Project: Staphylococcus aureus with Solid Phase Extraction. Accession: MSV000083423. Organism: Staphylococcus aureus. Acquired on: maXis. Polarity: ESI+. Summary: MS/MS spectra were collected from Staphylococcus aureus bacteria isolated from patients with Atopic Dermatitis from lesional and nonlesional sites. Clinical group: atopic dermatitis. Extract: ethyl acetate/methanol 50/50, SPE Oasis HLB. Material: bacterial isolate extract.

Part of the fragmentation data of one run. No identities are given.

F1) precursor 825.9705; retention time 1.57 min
mz_array = [199.0544, 228.8839, 244.8776, 245.8747, 245.8953, 256.9202, 265.9037, 274.9327, 335.9060, 357.9018, 401.8749, 468.9040, 469.9171, 472.9355, 581.8646, 684.0928, 693.8816, 825.9635]
intensity_array = [6, 5, 4, 4, 4, 4, 6, 5, 4, 6, 4, 4, 6, 4, 6, 5, 4, 100]

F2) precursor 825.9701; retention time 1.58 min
mz_array = [243.9027, 245.9077, 247.8942, 253.9079, 264.8847, 275.9049, 312.8947, 337.9054, 338.9133, 433.9494, 469.9151, 489.9256, 499.9168, 557.9465, 581.9335, 693.9415, 821.9929, 825.9707]
intensity_array = [6, 8, 12, 6, 7, 7, 6, 13, 7, 7, 7, 9, 6, 6, 7, 8, 8, 100]

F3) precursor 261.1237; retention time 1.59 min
mz_array = [136.0559, 136.0796, 147.0505, 153.0763, 155.0754, 203.0319, 233.1323, 245.1047, 261.1257]
intensity_array = [6, 19, 11, 2, 8, 6, 4, 3, 100]

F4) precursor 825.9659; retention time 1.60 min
mz_array = [232.9151, 245.8931, 254.9306, 262.8812, 263.9071, 264.8843, 317.0958, 335.8931, 337.8952, 339.9414, 581.9196, 582.9371, 583.9390, 693.9191, 693.9673, 711.9540, 719.1490, 825.9689]
intensity_array = [5, 10, 5, 5, 7, 8, 5, 6, 5, 5, 5, 5, 5, 7, 6, 6, 5, 100]

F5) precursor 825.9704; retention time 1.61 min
mz_array = [243.9023, 252.9476, 265.8951, 335.8942, 336.8781, 337.9003, 339.8949, 449.9147, 467.8795, 469.9129, 489.8771, 536.1490, 579.9565, 581.9271, 600.0183, 693.9465, 824.0623, 825.9649]
intensity_array = [4, 5, 5, 5, 5, 7, 7, 9, 4, 7, 5, 4, 4, 9, 4, 10, 4, 100]

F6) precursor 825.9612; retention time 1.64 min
mz_array = [166.0255, 245.8930, 247.8889, 254.9774, 263.9033, 275.9062, 284.8378, 362.8977, 387.9073, 441.9924, 525.0042, 581.9037, 675.9249, 693.9548, 695.9431, 696.0112, 789.9347, 825.9676]
intensity_array = [6, 10, 4, 4, 4, 5, 4, 4, 5, 4, 4, 5, 4, 5, 4, 4, 4, 100]

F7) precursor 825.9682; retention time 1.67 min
mz_array = [182.8934, 227.9287, 286.9164, 306.1282, 308.9322, 321.9305, 336.8879, 339.8965, 341.9334, 469.8885, 469.9131, 541.9258, 556.2999, 564.9479, 569.9627, 581.9446, 693.9471, 825.9697]
intensity_array = [6, 12, 6, 6, 6, 9, 10, 11, 8, 9, 7, 9, 7, 7, 8, 9, 20, 100]

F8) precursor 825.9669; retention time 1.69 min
mz_array = [165.9136, 217.0603, 228.8804, 245.8942, 263.9040, 264.8935, 265.9078, 303.8869, 335.9156, 337.8989, 339.9008, 353.9248, 384.8850, 454.8766, 581.9443, 583.9648, 693.9314, 825.9690]
intensity_array = [8, 7, 7, 15, 11, 8, 7, 6, 8, 8, 7, 7, 6, 8, 12, 9, 12, 100]

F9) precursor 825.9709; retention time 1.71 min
mz_array = [224.9131, 238.1041, 247.8878, 248.8960, 255.9800, 256.9206, 261.9122, 265.9070, 275.9043, 284.8893, 315.9097, 337.8977, 449.9057, 581.8973, 581.9396, 694.9427, 822.0289, 825.9683]
intensity_array = [5, 5, 6, 5, 6, 6, 8, 6, 6, 5, 7, 9, 5, 5, 7, 5, 5, 100]

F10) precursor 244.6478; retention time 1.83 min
mz_array = [101.1089, 106.0225, 109.9828, 120.0869, 129.1024, 147.1040, 148.0734, 204.9280, 217.1276, 226.1506, 229.8107, 233.1246]
intensity_array = [15, 24, 15, 74, 100, 49, 21, 22, 79, 19, 11, 12]

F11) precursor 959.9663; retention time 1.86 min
mz_array = [283.0998, 290.1366, 295.9384, 296.8449, 298.1205, 321.9338, 338.1257, 452.9197, 565.9686, 601.9132, 642.0483, 679.1305, 711.9808, 770.9942, 825.9879, 945.1816, 958.0082, 959.9550]
intensity_array = [20, 20, 23, 21, 17, 18, 26, 16, 25, 14, 15, 23, 19, 20, 12, 13, 45, 100]

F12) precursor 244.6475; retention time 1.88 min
mz_array = [101.1049, 115.0835, 120.0825, 129.1050, 130.0853, 139.0742, 147.1148, 147.1395, 150.8993, 217.1335, 221.0861, 226.1251, 227.1451, 236.1356, 243.0905]
intensity_array = [20, 43, 14, 15, 51, 15, 27, 7, 8, 100, 17, 27, 41, 23, 16]

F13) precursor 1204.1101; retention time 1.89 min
mz_array = [282.1730, 283.1072, 284.1079, 285.1042, 542.1322, 917.9696, 921.9821, 937.1913, 942.3191, 943.8091, 943.8698, 943.9894, 944.0709, 944.7704, 944.9933, 945.9169, 1005.9654, 1077.9701]
intensity_array = [6, 94, 32, 9, 4, 6, 9, 5, 4, 4, 7, 100, 4, 5, 17, 9, 5, 5]

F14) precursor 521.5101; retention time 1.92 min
mz_array = [91.0539, 200.1484, 238.9474, 242.1396, 242.9847, 260.1031, 261.0556, 261.1250, 262.1254, 263.1317, 272.7652, 321.9325, 325.1234, 404.1967, 439.4413, 453.9450]
intensity_array = [10, 3, 7, 10, 9, 8, 3, 100, 37, 9, 4, 6, 7, 10, 3, 8]

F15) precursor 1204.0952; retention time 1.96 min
mz_array = [186.0785, 283.1028, 284.1099, 285.1160, 316.0591, 317.0947, 337.2050, 344.1140, 526.8736, 556.2119, 647.9492, 768.9880, 943.7688, 943.8862, 943.9966, 944.9868, 946.0047, 1074.0652]
intensity_array = [4, 100, 22, 5, 7, 3, 7, 8, 3, 7, 5, 4, 3, 6, 85, 19, 6, 4]

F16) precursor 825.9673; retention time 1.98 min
mz_array = [247.9311, 248.9191, 263.9009, 266.8917, 271.9056, 272.9224, 327.9798, 337.9120, 338.8760, 430.9326, 449.9235, 450.8595, 469.9112, 489.9461, 581.9398, 695.9531, 712.9453, 825.9651]
intensity_array = [6, 6, 8, 6, 6, 9, 7, 11, 9, 7, 6, 6, 6, 6, 10, 6, 8, 100]

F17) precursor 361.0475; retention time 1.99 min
mz_array = [105.0710, 110.0717, 116.0738, 117.0743, 162.9866, 209.0079, 226.1201, 235.2053, 245.1435, 246.1154, 261.1401, 267.1154, 269.0904, 313.0436, 317.0909, 333.0634, 343.2191, 361.0491]
intensity_array = [29, 27, 55, 25, 24, 26, 21, 20, 32, 28, 24, 30, 21, 26, 45, 25, 22, 100]

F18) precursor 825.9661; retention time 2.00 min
mz_array = [261.9147, 263.9033, 283.1010, 292.0733, 329.9863, 333.0563, 335.8907, 411.1200, 429.9148, 449.9235, 469.9060, 476.9091, 515.2632, 540.1085, 564.9645, 581.9457, 583.9476, 825.9614]
intensity_array = [9, 10, 22, 18, 10, 10, 18, 12, 11, 17, 18, 10, 10, 10, 10, 16, 13, 100]

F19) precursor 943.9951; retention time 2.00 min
mz_array = [220.0592, 255.0431, 315.1611, 335.0860, 337.0949, 353.0494, 355.2170, 404.1440, 422.2599, 427.0316, 429.0404, 445.6557, 475.9829, 555.6730, 635.1186, 684.2943, 902.0004, 943.9849]
intensity_array = [11, 10, 7, 13, 10, 6, 9, 10, 11, 9, 8, 12, 6, 9, 10, 7, 8, 100]

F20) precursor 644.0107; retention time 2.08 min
mz_array = [298.1157, 335.9044, 337.1618, 413.2749, 441.0141, 466.0573, 489.2577, 495.1311, 629.2980, 644.0116]
intensity_array = [15, 4, 9, 16, 17, 13, 4, 13, 10, 100]

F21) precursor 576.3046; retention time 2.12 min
mz_array = [110.0731, 141.0620, 155.0893, 166.0630, 195.1051, 217.1165, 218.1220, 235.1166, 239.1452, 266.1242, 314.1737, 315.1736, 335.1713, 346.1666, 363.1778, 474.2215, 500.2227, 576.2991]
intensity_array = [29, 15, 15, 16, 18, 62, 16, 53, 16, 65, 100, 38, 22, 23, 17, 21, 19, 39]

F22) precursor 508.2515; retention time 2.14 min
mz_array = [110.0513, 110.0719, 227.1116, 228.1152, 233.1493, 251.1327, 266.1414, 279.1273, 282.1003, 283.1181, 292.1467, 306.1287, 324.0884, 340.2140, 391.2047, 403.1890, 420.2137, 508.2548]
intensity_array = [9, 19, 24, 7, 10, 8, 7, 5, 7, 7, 7, 5, 6, 8, 6, 6, 8, 100]

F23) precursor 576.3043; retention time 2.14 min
mz_array = [110.0734, 207.1266, 217.1173, 226.1202, 235.1174, 236.1366, 248.1093, 252.1452, 265.1766, 266.1240, 267.1234, 301.1606, 314.1717, 363.1753, 364.1755, 391.1742, 500.2405, 517.2359]
intensity_array = [18, 21, 78, 11, 54, 11, 15, 13, 10, 39, 10, 10, 100, 53, 14, 11, 21, 12]

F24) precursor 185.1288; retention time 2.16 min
mz_array = [114.9608, 140.1085, 145.1033, 157.1153, 157.1351, 178.9652]
intensity_array = [75, 88, 100, 56, 96, 68]

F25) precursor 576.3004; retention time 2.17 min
mz_array = [110.0712, 171.1169, 179.0956, 208.1082, 217.1172, 229.1582, 234.1269, 244.1761, 249.0945, 259.1398, 266.0980, 266.1272, 314.1689, 315.1769, 363.1756, 376.1917, 500.2206, 545.3189]
intensity_array = [13, 13, 14, 14, 100, 18, 13, 13, 39, 34, 19, 23, 65, 25, 53, 15, 21, 18]

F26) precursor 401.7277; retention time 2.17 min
mz_array = [84.0643, 162.0919, 211.1310, 213.1257, 227.0868, 233.1355, 244.1291, 245.1371, 247.1351, 248.1504, 269.1353, 281.2084, 287.1483, 299.2080, 300.2216, 312.1536, 341.9882, 376.1044]
intensity_array = [28, 14, 18, 24, 17, 23, 100, 34, 26, 16, 17, 25, 27, 31, 26, 17, 21, 31]

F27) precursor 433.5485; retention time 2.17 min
mz_array = [126.0557, 183.1516, 199.1113, 207.1302, 209.0937, 217.1066, 218.1191, 219.1117, 221.1024, 235.1208, 285.0961, 296.1584, 304.1400, 314.1721, 346.1560, 363.1732, 364.1770, 413.1661]
intensity_array = [24, 19, 30, 20, 24, 26, 22, 18, 41, 33, 20, 39, 24, 100, 16, 25, 16, 22]

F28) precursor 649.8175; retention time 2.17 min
mz_array = [167.1208, 183.1521, 217.1179, 221.1023, 235.1231, 236.1189, 252.1707, 268.0747, 285.0980, 309.0649, 314.1690, 315.1781, 349.1523, 354.0069, 363.1708, 413.1538, 474.2009, 574.3314]
intensity_array = [18, 17, 46, 19, 39, 16, 16, 15, 38, 20, 100, 19, 19, 26, 34, 33, 22, 15]

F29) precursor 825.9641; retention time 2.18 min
mz_array = [173.9585, 244.8783, 247.9376, 248.1467, 254.9266, 254.9485, 263.8984, 264.8940, 319.9376, 377.9138, 470.9125, 526.2277, 562.9235, 602.9217, 693.9222, 693.9758, 695.9531, 825.9630]
intensity_array = [10, 6, 6, 7, 14, 7, 6, 8, 6, 5, 7, 6, 6, 6, 5, 11, 5, 100]

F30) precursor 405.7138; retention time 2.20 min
mz_array = [129.0999, 136.0772, 147.0380, 148.0779, 162.0950, 181.0912, 232.1534, 244.1111, 244.1377, 263.0339, 282.9988, 292.1435, 341.2296, 387.2115, 391.1901, 403.1532, 404.1556, 405.7117]
intensity_array = [30, 80, 25, 23, 21, 53, 21, 27, 100, 33, 24, 45, 21, 24, 33, 35, 29, 62]

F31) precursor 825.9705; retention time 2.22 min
mz_array = [173.0940, 245.8706, 245.8898, 247.8950, 262.9183, 310.1826, 362.0596, 451.9043, 460.2182, 469.9136, 471.9218, 501.9714, 581.9359, 583.9389, 625.2867, 693.9279, 701.2315, 825.9620]
intensity_array = [10, 8, 11, 8, 9, 8, 8, 8, 9, 12, 7, 11, 25, 15, 7, 20, 7, 100]

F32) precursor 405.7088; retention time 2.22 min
mz_array = [112.0758, 120.0735, 129.0975, 136.0731, 147.0666, 164.0685, 175.0414, 175.1242, 217.0987, 233.1681, 244.1279, 258.1683, 269.1201, 315.6633, 368.0949, 382.1829, 403.1558, 404.1579]
intensity_array = [18, 23, 28, 100, 16, 17, 25, 20, 24, 24, 23, 22, 19, 30, 25, 22, 75, 18]

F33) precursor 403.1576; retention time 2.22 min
mz_array = [90.0522, 136.0739, 148.0813, 160.0767, 162.1009, 167.0833, 181.0987, 183.1168, 197.1256, 205.1068, 212.1373, 237.1319, 240.1385, 294.8448, 314.1692, 314.2097, 363.1853, 403.1571]
intensity_array = [18, 22, 21, 12, 15, 12, 13, 14, 15, 12, 12, 14, 14, 14, 11, 14, 12, 100]

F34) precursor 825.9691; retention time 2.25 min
mz_array = [317.9339, 321.9329, 337.9031, 358.8827, 361.9191, 362.8963, 376.9039, 406.2249, 415.9292, 469.9158, 581.9344, 641.2754, 655.2637, 663.2415, 693.9009, 693.9467, 695.9500, 825.9652]
intensity_array = [6, 7, 14, 6, 7, 6, 6, 6, 6, 9, 13, 9, 6, 7, 9, 11, 6, 100]

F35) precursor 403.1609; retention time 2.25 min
mz_array = [106.0495, 136.0648, 173.0958, 219.1445, 244.1011, 259.1481, 264.1770, 295.2890, 340.2561, 373.2267, 401.2403, 403.1606]
intensity_array = [11, 9, 8, 11, 13, 11, 10, 9, 3, 7, 6, 100]

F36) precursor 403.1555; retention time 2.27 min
mz_array = [156.8011, 159.0909, 169.1386, 199.1897, 200.0566, 217.1156, 228.1679, 244.1342, 272.1115, 289.1649, 343.1369, 360.9785, 369.1911, 372.1950, 403.1594]
intensity_array = [2, 6, 8, 4, 5, 6, 4, 14, 4, 1, 4, 3, 3, 4, 100]

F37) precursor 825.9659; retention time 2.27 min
mz_array = [246.8945, 249.0946, 263.9004, 281.9217, 297.9608, 339.9039, 373.1056, 375.9176, 380.2047, 433.9350, 500.7878, 581.9678, 583.9421, 693.9499, 694.9329, 711.9447, 776.1606, 825.9643]
intensity_array = [7, 8, 10, 6, 10, 6, 7, 5, 6, 11, 6, 6, 6, 19, 6, 8, 6, 100]

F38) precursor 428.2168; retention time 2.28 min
mz_array = [84.0461, 110.0775, 183.1490, 199.1151, 207.1206, 217.1153, 235.1166, 242.1140, 248.1150, 266.1264, 269.1081, 296.1607, 297.1617, 314.1694, 345.1719, 363.1803, 391.1786, 397.1679]
intensity_array = [28, 21, 21, 41, 32, 65, 28, 22, 24, 59, 87, 30, 23, 100, 29, 68, 22, 48]

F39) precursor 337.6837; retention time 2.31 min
mz_array = [116.0660, 120.0766, 130.0856, 143.1153, 147.0790, 171.1075, 172.1172, 172.1416, 181.0087, 183.1525, 201.0871, 215.1363, 223.1045, 233.1278, 244.0562, 244.1280, 250.1334, 330.1652]
intensity_array = [16, 16, 16, 100, 22, 28, 24, 18, 20, 18, 16, 24, 15, 42, 19, 75, 25, 22]

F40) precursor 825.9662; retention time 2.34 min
mz_array = [185.9830, 228.8818, 236.9595, 245.8879, 261.9051, 266.8800, 286.9794, 288.0938, 358.8942, 476.1568, 581.9373, 582.9193, 583.9403, 668.9052, 721.8389, 822.0975, 823.0045, 825.9642]
intensity_array = [7, 7, 7, 11, 5, 6, 6, 6, 10, 7, 8, 6, 6, 6, 10, 6, 6, 100]

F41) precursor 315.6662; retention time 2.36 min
mz_array = [84.0474, 98.0579, 102.0552, 120.0657, 120.0867, 129.1031, 147.0763, 183.1437, 197.1306, 201.1252, 222.1246, 227.0983, 229.1490, 240.1306, 244.1310, 257.0058, 258.1581, 272.1416]
intensity_array = [100, 45, 31, 33, 34, 50, 34, 32, 42, 37, 62, 36, 71, 97, 85, 31, 38, 77]

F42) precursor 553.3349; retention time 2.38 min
mz_array = [129.1002, 131.9761, 136.0655, 207.0993, 218.1053, 244.1060, 244.1297, 245.0445, 245.1130, 246.1148, 282.2160, 283.1118, 292.2042, 303.0355, 313.2079, 475.2826, 495.3184, 553.3423]
intensity_array = [12, 6, 6, 6, 5, 5, 45, 5, 100, 21, 6, 5, 12, 6, 5, 5, 7, 83]

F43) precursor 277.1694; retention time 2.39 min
mz_array = [84.0424, 86.0941, 115.0806, 130.0467, 136.0755, 147.0696, 149.0268, 169.1325, 183.1515, 198.1283, 205.0998, 211.1415, 215.0720, 221.1036, 227.1072, 232.1190, 244.1250, 259.1429]
intensity_array = [54, 42, 27, 44, 36, 40, 57, 28, 71, 41, 30, 44, 30, 20, 100, 40, 87, 41]

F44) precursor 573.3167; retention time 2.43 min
mz_array = [110.0728, 157.1193, 169.1098, 197.1203, 217.1356, 218.1365, 327.1664, 331.1595, 339.2110, 373.1513, 417.2046, 428.2242, 430.2502, 458.2447, 459.2418, 476.2534, 571.2957, 573.3154]
intensity_array = [9, 5, 14, 5, 9, 5, 4, 7, 4, 4, 5, 6, 5, 6, 8, 8, 4, 100]

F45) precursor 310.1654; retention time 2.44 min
mz_array = [104.0563, 120.0772, 139.1466, 205.0638, 212.1370, 226.1564, 237.1225, 244.1600, 245.1664, 246.1369, 247.0870, 251.1210, 257.0490, 262.0910, 266.9124, 291.0492, 300.1740, 300.3445]
intensity_array = [100, 13, 17, 15, 19, 16, 12, 75, 11, 9, 14, 23, 22, 9, 11, 22, 15, 16]

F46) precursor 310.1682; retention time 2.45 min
mz_array = [104.0519, 105.0566, 106.0504, 116.0677, 180.1194, 181.0958, 201.1063, 209.1499, 211.1343, 217.1350, 226.1568, 227.1234, 239.0481, 244.1656, 245.0545, 245.1301, 245.1706, 267.0687]
intensity_array = [100, 7, 6, 6, 6, 6, 8, 6, 7, 25, 25, 7, 7, 79, 6, 10, 9, 6]

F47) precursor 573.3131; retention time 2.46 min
mz_array = [87.0364, 112.0854, 169.1106, 183.1478, 185.0936, 217.1298, 227.1200, 286.1862, 304.1943, 305.2128, 323.0900, 331.1772, 363.1976, 371.2128, 391.1624, 428.2099, 556.2859, 573.3111]
intensity_array = [17, 14, 23, 15, 12, 12, 11, 20, 17, 13, 13, 18, 13, 15, 12, 12, 18, 100]

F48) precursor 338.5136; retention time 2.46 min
mz_array = [104.0487, 110.0689, 110.0929, 120.0761, 129.1057, 147.1146, 156.0975, 171.1204, 179.1168, 186.1312, 217.1310, 218.1154, 223.1211, 244.1651, 262.1624, 296.1652, 302.1853, 332.1214]
intensity_array = [31, 22, 15, 18, 19, 19, 18, 19, 14, 16, 16, 17, 16, 100, 13, 13, 16, 16]

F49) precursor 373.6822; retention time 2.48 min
mz_array = [84.0812, 130.0546, 167.0826, 168.0986, 195.0745, 203.0816, 217.1313, 218.1345, 226.1583, 233.1545, 244.1629, 245.1612, 259.0762, 289.1704, 300.1650, 306.1539, 345.1010, 354.2131]
intensity_array = [20, 14, 35, 14, 42, 15, 21, 18, 15, 18, 68, 23, 100, 16, 17, 17, 14, 15]

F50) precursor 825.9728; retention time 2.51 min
mz_array = [189.0517, 232.0825, 246.9259, 263.8985, 349.0856, 353.9347, 357.9027, 443.9805, 447.9210, 532.9296, 559.9268, 582.2555, 583.9255, 693.9625, 695.9439, 708.9326, 716.2369, 825.9709]
intensity_array = [7, 10, 9, 9, 7, 7, 10, 7, 11, 7, 8, 9, 7, 9, 14, 10, 7, 100]

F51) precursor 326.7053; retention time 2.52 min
mz_array = [130.0511, 147.0679, 147.0806, 169.1328, 185.1667, 201.1145, 213.1589, 219.1201, 226.1175, 227.1195, 244.1300, 245.1181, 263.0880, 285.2710, 303.1125, 310.1975, 311.2176, 325.0382]
intensity_array = [5, 5, 5, 10, 39, 5, 28, 6, 5, 6, 100, 8, 6, 5, 5, 7, 8, 7]

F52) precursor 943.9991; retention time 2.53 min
mz_array = [199.1105, 284.1231, 293.0608, 308.1594, 381.1489, 419.0832, 455.1525, 473.1389, 496.2739, 506.1990, 515.5430, 524.2108, 625.0721, 625.3239, 685.7300, 902.0132, 912.2484, 923.9764]
intensity_array = [80, 87, 100, 66, 78, 47, 88, 59, 47, 64, 58, 59, 71, 54, 71, 54, 42, 43]

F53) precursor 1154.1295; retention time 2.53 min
mz_array = [297.1784, 364.9924, 400.4316, 460.1729, 462.1801, 630.1161, 734.2733, 910.0219, 922.0062, 922.0811, 923.0498, 924.4127, 943.8547, 943.9082, 943.9922, 944.8876, 945.0065, 1041.2693]
intensity_array = [8, 9, 9, 6, 5, 6, 6, 7, 5, 8, 8, 7, 7, 13, 100, 6, 24, 6]

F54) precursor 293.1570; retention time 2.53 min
mz_array = [186.0913, 195.0567, 203.2080, 231.1188, 233.1252, 234.1315, 243.0546, 253.1322, 269.0346, 282.1903]
intensity_array = [28, 28, 9, 12, 100, 21, 8, 28, 30, 33]

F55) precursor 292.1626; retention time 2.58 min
mz_array = [82.0170, 83.0203, 146.0166, 227.1548, 233.1258, 234.1326, 252.1577, 274.1571]
intensity_array = [15, 20, 4, 12, 100, 28, 17, 8]

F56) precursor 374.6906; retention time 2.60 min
mz_array = [104.0466, 115.0851, 124.0850, 143.0881, 167.0811, 168.0902, 185.0932, 215.0867, 217.1346, 226.1541, 233.0927, 243.0831, 244.1677, 245.1136, 245.1742, 261.0875, 340.1395, 341.1247]
intensity_array = [11, 15, 14, 14, 100, 15, 26, 29, 13, 17, 45, 31, 94, 13, 15, 18, 18, 20]

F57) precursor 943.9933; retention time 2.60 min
mz_array = [229.1621, 312.1625, 338.0775, 340.1599, 342.1552, 375.1608, 404.1551, 406.8505, 433.1078, 542.1241, 596.3494, 612.2899, 631.0222, 689.0849, 730.3403, 805.4700, 879.9388, 943.9886]
intensity_array = [7, 8, 8, 8, 7, 9, 9, 7, 9, 8, 10, 7, 8, 7, 18, 7, 8, 100]

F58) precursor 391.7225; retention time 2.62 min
mz_array = [147.0759, 148.0818, 167.0342, 170.0441, 180.0666, 200.1375, 228.1055, 228.1376, 229.1516, 239.1334, 246.1077, 248.1241, 266.1613, 274.1254, 307.1815, 325.1835, 329.0776, 337.1850]
intensity_array = [34, 29, 19, 28, 22, 100, 31, 44, 27, 18, 24, 60, 22, 19, 18, 35, 24, 19]

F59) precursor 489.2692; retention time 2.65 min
mz_array = [118.0443, 171.0577, 173.1329, 205.1195, 211.1456, 233.1341, 235.0519, 244.1411, 245.1414, 262.1125, 263.1316, 279.1286, 323.6792, 374.2071, 384.1006, 392.2158, 395.2306, 482.2315]
intensity_array = [85, 82, 87, 62, 99, 73, 67, 79, 63, 86, 100, 99, 70, 90, 64, 62, 65, 81]

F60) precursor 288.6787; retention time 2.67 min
mz_array = [86.0920, 110.0713, 111.0766, 116.0701, 117.0735, 127.0854, 165.0293, 178.1318, 188.0325, 199.0440, 206.1358, 217.1506, 223.1557, 234.0835, 240.1219, 251.1505, 252.1504, 264.9088]
intensity_array = [7, 39, 6, 100, 5, 5, 3, 10, 7, 5, 6, 7, 44, 4, 5, 24, 9, 4]

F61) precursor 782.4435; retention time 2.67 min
mz_array = [167.1276, 195.1134, 200.1336, 248.1241, 251.1449, 308.1730, 318.1902, 325.1868, 391.2379, 409.2501, 458.2578, 537.2246, 537.2982, 538.2827, 555.3174, 556.3154, 636.3512, 782.4499]
intensity_array = [15, 13, 9, 23, 9, 14, 12, 18, 10, 11, 12, 10, 10, 11, 100, 21, 11, 96]

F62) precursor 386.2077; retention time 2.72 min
mz_array = [96.0781, 101.0737, 106.0500, 185.0532, 193.1022, 203.0938, 203.1096, 207.1152, 208.9952, 213.1637, 243.0487, 243.1536, 257.1076, 271.1415, 278.1558, 289.1546, 317.0518, 386.2068]
intensity_array = [19, 17, 44, 19, 17, 27, 32, 19, 16, 19, 17, 41, 16, 18, 16, 66, 22, 100]

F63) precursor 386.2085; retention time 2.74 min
mz_array = [87.0557, 96.0835, 120.0682, 133.0640, 146.0974, 227.1491, 228.0145, 229.0984, 231.1059, 243.1454, 278.1551, 283.0922, 289.1598, 298.1247, 310.1422, 328.1299, 356.2113, 386.2086]
intensity_array = [13, 20, 14, 13, 22, 13, 13, 11, 11, 42, 12, 13, 25, 11, 13, 14, 12, 100]

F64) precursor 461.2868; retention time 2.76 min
mz_array = [110.0748, 130.0699, 155.0589, 178.1341, 197.1325, 223.1620, 229.1507, 235.1208, 249.1263, 251.1233, 251.1528, 252.1503, 263.1418, 278.1585, 288.1564, 360.1934, 459.2585, 461.2848]
intensity_array = [32, 16, 15, 21, 29, 43, 21, 14, 24, 22, 55, 18, 73, 19, 18, 55, 79, 100]

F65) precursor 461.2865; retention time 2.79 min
mz_array = [98.0632, 110.0726, 138.0598, 150.0573, 169.1320, 178.1354, 197.1292, 211.1497, 223.1539, 224.1539, 229.1536, 245.1387, 251.1498, 263.1402, 360.1828, 433.2943, 459.2597, 461.2877]
intensity_array = [9, 9, 11, 23, 36, 24, 52, 10, 47, 12, 48, 10, 35, 49, 19, 9, 100, 83]

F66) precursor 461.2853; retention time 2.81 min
mz_array = [104.0492, 110.0710, 150.0594, 169.1303, 181.1012, 189.0902, 197.1246, 223.1578, 229.1524, 251.1552, 263.1392, 264.1407, 317.1348, 360.1891, 361.1882, 458.2414, 459.2587, 461.2817]
intensity_array = [10, 17, 15, 14, 9, 9, 25, 22, 20, 19, 27, 24, 8, 50, 15, 9, 100, 51]

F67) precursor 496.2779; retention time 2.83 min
mz_array = [110.0709, 169.0635, 183.1525, 184.1577, 217.0831, 219.1444, 229.1528, 238.1200, 245.1095, 251.1070, 266.1132, 267.1212, 332.1838, 347.1961, 351.1983, 352.2101, 379.1935, 496.2771]
intensity_array = [21, 27, 44, 16, 16, 26, 17, 16, 16, 20, 76, 25, 17, 18, 100, 17, 53, 61]

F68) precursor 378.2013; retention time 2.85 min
mz_array = [110.0705, 147.0681, 166.0981, 173.1286, 184.1082, 201.1200, 202.1259, 203.0612, 212.1064, 215.1427, 229.1517, 233.1685, 244.1284, 288.1603, 309.1418, 355.1879, 366.0977, 369.6880]
intensity_array = [15, 16, 17, 28, 51, 46, 19, 21, 65, 16, 100, 27, 32, 17, 20, 19, 18, 31]

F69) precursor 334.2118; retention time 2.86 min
mz_array = [86.0933, 164.1003, 183.1512, 184.1082, 201.1245, 202.1046, 210.1293, 212.1031, 223.0737, 229.1588, 230.1216, 230.1619, 231.1568, 249.1705, 263.1412, 309.1554, 317.2263, 326.1555]
intensity_array = [36, 33, 27, 21, 100, 44, 17, 35, 20, 66, 18, 18, 17, 22, 27, 17, 20, 22]

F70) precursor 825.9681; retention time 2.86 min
mz_array = [235.1201, 240.1314, 244.8947, 246.8926, 263.8936, 267.1237, 430.2022, 449.9108, 469.9166, 542.7589, 562.0936, 563.9037, 614.3032, 634.9133, 693.9344, 697.2727, 777.4225, 825.9662]
intensity_array = [8, 9, 8, 9, 8, 9, 9, 8, 11, 12, 8, 8, 8, 8, 12, 8, 9, 100]

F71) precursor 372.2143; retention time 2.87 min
mz_array = [116.0857, 120.0781, 183.1494, 187.1071, 195.1143, 213.0870, 214.1261, 230.1136, 231.1171, 244.1313, 271.1445, 278.1592, 286.1769, 288.1938, 296.1756, 300.1975, 310.2148, 370.2253]
intensity_array = [24, 28, 31, 25, 25, 40, 32, 100, 37, 38, 21, 41, 29, 25, 23, 23, 23, 23]

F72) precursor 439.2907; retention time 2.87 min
mz_array = [116.0712, 127.0562, 182.9440, 183.1491, 211.1464, 213.1203, 229.1286, 229.1503, 245.1228, 250.1242, 253.1235, 255.1407, 324.2125, 326.2074, 381.0381, 395.2230, 409.2281, 439.2959]
intensity_array = [16, 17, 14, 56, 67, 18, 16, 86, 14, 14, 13, 15, 12, 100, 12, 13, 14, 84]

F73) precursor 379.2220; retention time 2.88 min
mz_array = [86.0947, 98.0614, 159.1129, 169.1105, 169.1403, 173.1265, 183.1178, 192.0803, 197.1035, 202.1339, 221.1149, 229.1255, 229.1499, 236.1238, 257.1251, 333.1166, 334.6928, 377.2172]
intensity_array = [73, 83, 90, 88, 92, 64, 75, 65, 64, 89, 76, 66, 100, 71, 65, 79, 65, 62]

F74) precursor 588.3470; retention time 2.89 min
mz_array = [133.0841, 183.1480, 211.1421, 227.0990, 228.1330, 235.1540, 243.1172, 246.1193, 263.1509, 264.1569, 289.1089, 326.2007, 327.2154, 378.1811, 393.0951, 473.2853, 545.1458, 588.3539]
intensity_array = [24, 40, 17, 20, 17, 42, 16, 32, 39, 16, 19, 27, 17, 17, 16, 39, 30, 100]
